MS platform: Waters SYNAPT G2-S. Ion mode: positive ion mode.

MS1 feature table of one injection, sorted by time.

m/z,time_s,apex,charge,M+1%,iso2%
228.205,527,4.4e2,-,-,-
530.370,528,6.4e2,-,-,-
305.248,528,4.5e2,-,-,-
737.269,528,3.9e2,-,-,-
374.304,529,3.1e3,-,-,-
390.276,529,9.1e2,-,-,-
473.306,529,4.2e2,-,-,-
300.289,530,1.9e3,-,-,-
336.251,530,1.2e3,-,-,-
486.341,530,8.4e2,-,-,-
401.240,531,4.5e2,-,-,-
886.608,531,2.9e2,-,-,-
443.219,532,8.4e2,-,-,-
798.557,532,6.5e2,1,31,-
365.137,532,4.1e2,-,-,-
754.530,534,7.7e2,1,30,-
413.265,534,6.8e2,-,-,-
710.507,534,4.2e2,-,-,-
179.064,534,2.8e2,-,-,-
496.360,534,2.7e2,-,-,-
730.565,535,9.6e2,-,-,-
199.181,535,3.1e2,-,-,-
172.094,535,3.1e2,-,-,-
397.378,536,1.8e3,1,36,-
161.060,536,1.7e3,-,-,-
133.065,536,9.6e2,-,-,-
327.229,536,7.9e2,-,-,-
768.548,536,7.1e2,1,58,-
878.635,536,5.6e2,-,-,-
812.570,536,5.3e2,1,29,-
393.143,536,4.8e2,-,-,-
536.611,536,4.4e2,-,-,-
666.480,536,4.3e2,-,-,-
457.271,536,3.6e2,-,-,-
638.389,536,3.5e2,1,60,-
283.173,536,2.8e2,-,-,-
790.587,537,1.4e3,1,41,-
377.169,537,1.3e3,1,19,-
834.612,537,1.1e3,-,-,-
537.358,537,4.9e2,-,-,-
429.240,537,3.3e2,-,-,-
733.514,537,3.0e2,-,-,-
746.561,538,2.1e3,1,51,-
340.394,538,1.5e3,-,-,-
680.495,538,1.1e3,1,39,-
724.521,538,7.9e2,1,63,18
592.441,538,4.4e2,-,-,-
597.397,538,4.0e2,-,-,-
356.287,538,3.6e2,-,-,-
307.264,538,3.4e2,-,-,-
409.293,538,3.0e2,-,-,-
424.365,538,2.9e2,-,-,-
702.535,539,3.1e3,1,39,12
311.126,539,8.5e2,-,-,-
953.732,539,3.9e2,-,-,-
578.437,539,3.0e2,-,-,-
614.482,540,4.3e3,1,32,-
658.509,540,3.5e3,1,31,-
427.245,540,1.1e3,-,-,-
443.219,540,1.1e3,-,-,-
864.673,540,7.9e2,1,61,-
255.232,540,6.8e2,-,-,-
429.262,540,4.7e2,-,-,-
343.074,540,4.2e2,-,-,-
578.659,540,3.9e2,-,-,-
335.168,540,3.2e2,-,-,-
256.263,541,4.7e3,-,-,-
386.400,541,7.1e2,-,-,-
327.100,541,6.4e2,-,-,-
553.428,541,4.8e2,1,52,-
645.466,541,4.6e2,-,-,-
882.688,541,3.5e2,1,43,-
843.682,541,3.5e2,-,-,-
665.389,541,2.7e2,-,-,-
689.489,542,5.5e2,-,-,-
510.401,542,4.9e2,-,-,-
952.734,542,3.8e2,-,-,-
411.397,542,3.7e2,-,-,-
187.144,542,3.3e2,-,-,-
391.282,542,3.3e2,-,-,-
490.212,542,3.1e2,-,-,-
689.536,542,3.0e2,-,-,-
335.125,542,2.7e2,-,-,-
438.378,543,4.8e3,-,-,-
311.256,543,3.3e3,-,-,-
896.461,543,2.6e3,-,-,-
465.378,543,2.3e3,-,-,-
355.283,543,1.8e3,-,-,-
333.299,543,1.6e3,-,-,-
171.138,543,1.4e3,-,-,-
371.256,543,1.2e3,-,-,-
133.086,543,1.1e3,-,-,-
151.097,543,1.1e3,-,-,-
399.308,543,1.1e3,-,-,-
443.334,543,1.0e3,-,-,-
908.698,543,9.9e2,-,-,-
459.307,543,9.2e2,-,-,-
415.281,543,8.6e2,-,-,-
645.459,543,7.1e2,-,-,-
239.149,543,5.3e2,-,-,-
509.405,543,3.7e2,-,-,-
177.112,543,3.4e2,-,-,-
788.603,544,8.0e2,-,-,-
952.727,544,5.5e2,-,-,-
462.292,544,4.7e2,-,-,-
437.285,544,4.6e2,-,-,-
733.528,544,4.5e2,-,-,-
839.664,544,3.9e2,-,-,-
282.279,545,1.1e3,-,-,-
908.707,545,1.0e3,1,72,-
457.292,545,4.9e2,-,-,-
440.337,545,3.8e2,-,-,-
279.093,546,1.8e3,-,-,-
325.213,546,7.7e2,-,-,-
484.255,546,5.2e2,-,-,-
251.046,546,4.4e2,-,-,-
551.431,546,3.5e2,-,-,-
671.455,546,2.7e2,-,-,-
792.589,547,4.5e3,1,47,16
599.620,547,6.3e2,-,-,-
818.598,547,5.7e2,-,-,-
830.546,547,5.4e2,-,-,-
815.570,547,5.3e2,-,-,-
535.249,547,5.3e2,-,-,-
236.167,547,4.8e2,-,-,-
522.598,547,4.1e2,-,-,-
583.406,547,3.9e2,1,53,-
663.451,547,3.7e2,-,-,-
777.539,547,3.6e2,-,-,-
819.612,547,3.4e2,-,-,-
734.541,547,3.3e2,-,-,-
104.071,547,3.2e2,-,-,-
228.121,547,3.1e2,-,-,-
538.359,547,3.1e2,-,-,-
150.113,547,2.7e2,-,-,-
187.126,547,2.7e2,-,-,-
776.627,547,2.7e2,-,-,-
598.628,549,3.8e3,1,40,11
399.251,549,8.1e2,-,-,-
451.301,549,6.5e2,-,-,-
466.373,549,4.5e2,-,-,-
354.285,549,4.3e2,-,-,-
308.207,549,3.1e2,-,-,-
467.275,549,3.0e2,-,-,-
521.382,550,1.4e3,-,-,-
838.662,550,7.6e2,-,-,-
732.507,550,7.1e2,1,71,-
365.135,550,6.2e2,-,-,-
499.370,550,6.1e2,-,-,-
591.220,550,5.7e2,1,36,-
607.458,550,4.9e2,-,-,-
575.245,550,4.3e2,-,-,-
268.264,550,3.8e2,-,-,-
815.650,550,3.8e2,-,-,-
621.363,550,3.7e2,-,-,-
661.498,550,3.4e2,-,-,-
442.300,550,3.2e2,-,-,-
796.737,550,3.0e2,-,-,-
325.271,551,2.8e3,1,18,-
864.676,551,1.7e3,1,53,16
823.315,551,4.7e2,-,-,-
350.255,551,4.3e2,-,-,-
343.131,551,4.1e2,-,-,-
427.302,551,2.7e2,-,-,-
832.599,552,8.8e2,1,50,-
575.102,552,6.9e2,-,-,-
821.642,552,4.0e2,-,-,-
591.214,552,3.5e2,1,58,-
795.644,552,3.4e2,-,-,-
870.646,552,3.2e2,-,-,-
672.529,552,2.9e2,-,-,-
788.574,553,1.2e3,1,40,-
445.265,553,8.4e2,-,-,-
776.539,553,4.7e2,-,-,-
173.132,553,3.1e2,-,-,-
876.620,553,3.1e2,-,-,-
716.550,554,3.8e3,1,48,13
700.519,554,2.2e3,1,58,25
760.578,554,2.1e3,-,-,-
744.544,554,1.9e3,1,52,-
846.649,554,1.2e3,1,49,-
441.320,554,8.3e2,-,-,-
381.277,554,8.1e2,-,-,-
946.662,554,6.5e2,-,-,-
371.126,554,6.2e2,-,-,-
355.151,554,5.0e2,-,-,-
677.422,554,4.9e2,-,-,-
397.249,554,4.0e2,-,-,-
387.100,554,3.7e2,-,-,-
175.133,554,3.0e2,-,-,-
672.524,555,5.1e3,-,-,-
656.493,555,2.5e3,1,39,14
612.467,555,1.8e3,1,32,-
902.639,555,1.1e3,1,53,-
529.372,555,1.0e3,-,-,-
337.273,555,7.2e2,-,-,-
217.105,555,3.6e2,-,-,-
421.233,555,2.9e2,-,-,-
841.672,555,2.9e2,-,-,-
814.587,556,4.4e3,1,48,10
858.614,556,2.6e3,1,47,14
283.263,556,1.6e3,-,-,-
573.395,556,1.0e3,-,-,-
568.442,556,9.0e2,-,-,-
577.435,556,9.0e2,-,-,-
489.286,556,7.1e2,-,-,-
595.440,556,6.5e2,-,-,-
791.488,556,6.4e2,-,-,-
517.334,556,4.9e2,-,-,-
237.149,556,4.2e2,-,-,-
841.582,556,4.1e2,-,-,-
250.178,557,1.3e3,-,-,-
688.484,557,1.2e3,-,-,-
266.173,557,8.3e2,-,-,-
551.416,557,8.3e2,-,-,-
617.420,557,6.6e2,-,-,-
633.398,557,6.4e2,-,-,-
731.495,557,5.6e2,-,-,-
753.533,557,5.1e2,1,54,-
608.429,557,4.7e2,-,-,-
589.372,557,4.6e2,-,-,-
526.435,557,4.2e2,-,-,-
810.749,557,4.2e2,-,-,-
408.306,557,4.1e2,-,-,-
835.518,557,3.7e2,-,-,-
665.474,557,3.4e2,-,-,-
221.175,557,2.8e2,-,-,-
479.394,558,2.6e3,-,-,-
511.360,558,1.6e3,-,-,-
556.404,558,1.3e3,-,-,-
584.475,558,1.3e3,-,-,-
747.466,558,1.3e3,1,31,-
550.430,558,1.0e3,1,25,-
794.634,558,1.0e3,1,48,-
709.508,558,9.2e2,-,-,-
636.472,558,6.4e2,-,-,-
792.494,558,5.4e2,-,-,-
509.327,558,5.4e2,-,-,-
643.434,558,4.6e2,-,-,-
717.563,558,4.3e2,-,-,-
177.114,558,3.4e2,-,-,-
228.204,558,3.2e2,-,-,-
187.145,558,3.0e2,-,-,-
435.368,559,4.2e3,-,-,-
309.279,559,4.0e3,1,17,-
452.394,559,3.4e3,-,-,-
599.413,559,3.3e3,1,59,-
555.387,559,3.3e3,-,-,-
594.457,559,3.2e3,1,30,-
325.271,559,3.2e3,-,-,-
347.316,559,3.2e3,-,-,-
659.412,559,2.5e3,1,34,15
369.298,559,2.3e3,-,-,-
151.097,559,2.0e3,-,-,-
571.359,559,1.8e3,1,51,15
385.272,559,1.8e3,-,-,-
703.438,559,1.5e3,1,26,19
665.484,559,1.4e3,1,35,-
533.405,559,1.0e3,-,-,-
133.086,559,7.9e2,-,-,-
791.493,559,5.4e2,-,-,-
748.468,559,4.6e2,-,-,-
731.487,559,4.3e2,-,-,-
728.553,559,3.8e2,-,-,-
439.193,559,3.6e2,-,-,-
379.194,559,3.2e2,-,-,-
327.200,559,2.8e2,-,-,-
626.660,559,2.7e2,-,-,-
577.431,561,2.6e3,1,31,9
615.386,561,2.4e3,1,39,15
621.456,561,2.1e3,1,45,-
643.441,561,1.8e3,-,-,-
425.410,561,1.6e3,1,38,-
687.466,561,9.4e2,-,-,-
415.151,561,8.0e2,-,-,-
399.178,561,5.1e2,-,-,-
107.071,561,4.7e2,-,-,-
173.079,561,3.4e2,-,-,-
909.711,561,3.4e2,-,-,-
815.695,561,2.7e2,-,-,-
820.648,563,1.6e3,1,52,-
550.342,563,5.1e2,-,-,-
473.265,563,4.7e2,-,-,-
628.502,563,3.7e2,-,-,-
702.538,563,2.9e2,-,-,-
776.633,563,2.8e2,-,-,-
750.610,564,5.8e2,-,-,-
469.351,564,4.7e2,-,-,-
550.412,564,4.4e2,-,-,-
421.227,564,4.0e2,-,-,-
319.284,565,1.2e3,-,-,-
904.693,565,1.1e3,1,50,-
357.146,565,9.8e2,-,-,-
341.266,565,7.2e2,-,-,-
171.149,565,5.5e2,-,-,-
445.259,565,5.3e2,-,-,-
688.520,565,5.0e2,-,-,-
732.544,565,4.0e2,-,-,-
758.567,565,3.9e2,-,-,-
363.311,566,4.7e3,1,23,-
487.230,566,2.4e3,-,-,-
401.267,566,2.0e3,-,-,-
600.468,566,1.7e3,1,32,-
519.179,566,1.4e3,-,-,-
459.178,566,1.4e3,-,-,-
544.456,566,1.1e3,-,-,-
516.426,566,1.1e3,1,25,-
327.253,566,9.8e2,-,-,-
395.206,566,8.4e2,-,-,-
357.240,566,7.8e2,-,-,-
644.493,566,7.6e2,1,45,-
373.120,566,6.8e2,-,-,-
665.424,566,6.7e2,-,-,-
443.206,566,6.6e2,-,-,-
796.735,566,6.4e2,-,-,-
522.384,566,6.3e2,-,-,-
550.422,566,5.8e2,-,-,-
313.272,566,5.7e2,-,-,-
782.723,566,5.6e2,-,-,-
848.766,566,5.3e2,-,-,-
801.690,566,5.3e2,-,-,-
794.629,566,5.1e2,-,-,-
789.639,566,4.7e2,-,-,-
389.095,566,4.7e2,-,-,-
614.486,566,4.5e2,-,-,-
799.681,566,4.4e2,-,-,-
240.233,566,4.4e2,-,-,-
815.710,566,4.3e2,-,-,-
619.285,566,4.3e2,-,-,-
827.708,566,4.3e2,-,-,-
133.064,566,4.2e2,-,-,-
843.683,566,4.0e2,-,-,-
797.552,566,4.0e2,-,-,-
733.532,566,3.9e2,-,-,-
832.689,566,3.6e2,-,-,-
820.606,566,3.5e2,-,-,-
240.269,566,2.9e2,-,-,-
746.553,566,2.8e2,-,-,-
742.534,566,2.7e2,-,-,-
424.362,567,3.2e3,1,20,-
503.205,567,2.8e3,-,-,-
556.441,567,2.7e3,1,37,-
385.291,567,1.3e3,-,-,-
549.412,567,1.2e3,-,-,-
537.353,567,9.2e2,-,-,-
563.203,567,8.4e2,-,-,-
533.344,567,7.7e2,1,36,-
357.211,567,6.2e2,-,-,-
461.193,567,4.7e2,-,-,-
579.291,567,4.4e2,-,-,-
638.395,567,3.6e2,-,-,-
783.604,567,3.5e2,-,-,-
731.578,567,3.4e2,-,-,-
870.647,567,3.0e2,-,-,-
820.737,567,2.9e2,-,-,-
829.722,567,2.8e2,-,-,-
483.219,567,2.7e2,-,-,-
468.389,568,4.4e3,1,25,-
512.415,568,3.6e3,1,27,-
547.231,568,3.1e3,1,22,-
407.337,568,2.6e3,-,-,-
445.291,568,2.3e3,-,-,-
467.204,568,2.2e3,-,-,-
591.256,568,2.2e3,-,-,-
531.257,568,2.0e3,-,-,-
429.318,568,1.5e3,-,-,-
445.222,568,1.5e3,-,-,-
575.282,568,1.3e3,-,-,-
451.363,568,1.3e3,-,-,-
473.344,568,9.7e2,-,-,-
499.152,568,9.7e2,-,-,-
635.283,568,9.1e2,-,-,-
380.336,568,8.6e2,-,-,-
607.231,568,8.3e2,-,-,-
304.300,568,7.1e2,-,-,-
619.308,568,7.0e2,-,-,-
495.389,568,6.5e2,-,-,-
517.370,568,5.2e2,-,-,-
863.645,568,5.1e2,-,-,-
594.368,568,4.7e2,-,-,-
395.168,568,4.5e2,-,-,-
818.360,568,3.3e2,-,-,-
773.661,568,3.3e2,-,-,-
723.620,568,2.9e2,-,-,-
577.368,568,2.9e2,-,-,-
483.178,569,2.0e3,1,26,17
489.318,569,1.6e3,-,-,-
283.263,569,1.5e3,-,-,-
819.625,569,8.6e2,-,-,-
339.157,569,8.0e2,-,-,-
483.366,569,6.9e2,-,-,-
814.576,569,6.9e2,-,-,-
818.607,569,6.6e2,-,-,-
355.131,569,6.4e2,-,-,-
423.239,569,6.1e2,-,-,-
311.115,569,5.6e2,-,-,-
845.691,569,5.6e2,-,-,-
839.286,569,4.8e2,-,-,-
812.577,569,4.8e2,-,-,-
876.797,569,4.6e2,-,-,-
